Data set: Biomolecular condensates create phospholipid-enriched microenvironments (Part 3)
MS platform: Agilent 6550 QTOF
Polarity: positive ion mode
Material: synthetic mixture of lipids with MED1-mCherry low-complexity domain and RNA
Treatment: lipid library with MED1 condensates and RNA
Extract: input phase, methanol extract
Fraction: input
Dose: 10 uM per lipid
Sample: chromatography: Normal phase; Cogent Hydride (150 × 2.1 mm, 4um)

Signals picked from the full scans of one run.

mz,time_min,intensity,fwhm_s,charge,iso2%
292.113,23.47,1.0e5,263,-,-
322.132,23.52,1.7e5,329,-,-
309.118,23.54,2.4e5,290,-,-
307.114,23.60,1.1e7,292,1,-
321.129,23.84,1.2e6,324,-,-
249.106,23.89,4.2e4,129,-,-
235.091,24.36,1.3e5,139,-,-
237.111,24.81,1.7e5,380,-,-
222.119,24.93,5.6e4,308,-,-
235.091,24.94,1.1e5,41,-,-
351.150,24.96,7.0e4,93,-,-
226.151,24.98,7.3e4,380,-,-
235.168,25.09,1.4e5,179,-,-
161.094,25.11,1.4e5,132,-,-
237.220,25.11,1.1e5,220,1,-
315.079,25.26,8.7e5,82,1,2
247.129,25.56,5.2e4,45,1,-
347.181,25.56,4.6e4,45,1,-
299.160,25.59,6.6e4,46,-,-
283.201,25.85,3.2e5,63,1,3
59.059,25.90,1.2e6,301,1,-
351.227,25.90,6.2e5,48,1,-
383.254,25.90,6.2e5,343,1,4
335.233,25.92,4.1e5,30,1,-
118.085,25.92,1.2e5,468,-,-
170.128,25.94,1.2e6,8,1,1
265.177,25.94,1.9e5,6,1,-
111.091,25.94,6.3e4,7,-,-
343.222,25.94,4.8e4,20,1,-
155.128,25.95,4.4e5,4,-,-
104.106,25.95,3.4e5,6,-,-
315.136,25.95,7.5e4,11,1,11
156.112,25.95,7.3e4,5,-,-
115.122,25.95,6.9e4,4,-,-
363.157,25.95,5.3e4,20,1,-
349.141,25.95,5.1e4,19,1,-
331.130,25.95,4.6e4,21,1,-
102.126,25.97,3.2e5,6,-,-
322.237,25.97,2.1e5,6,1,-
331.054,25.97,1.8e5,16,1,9
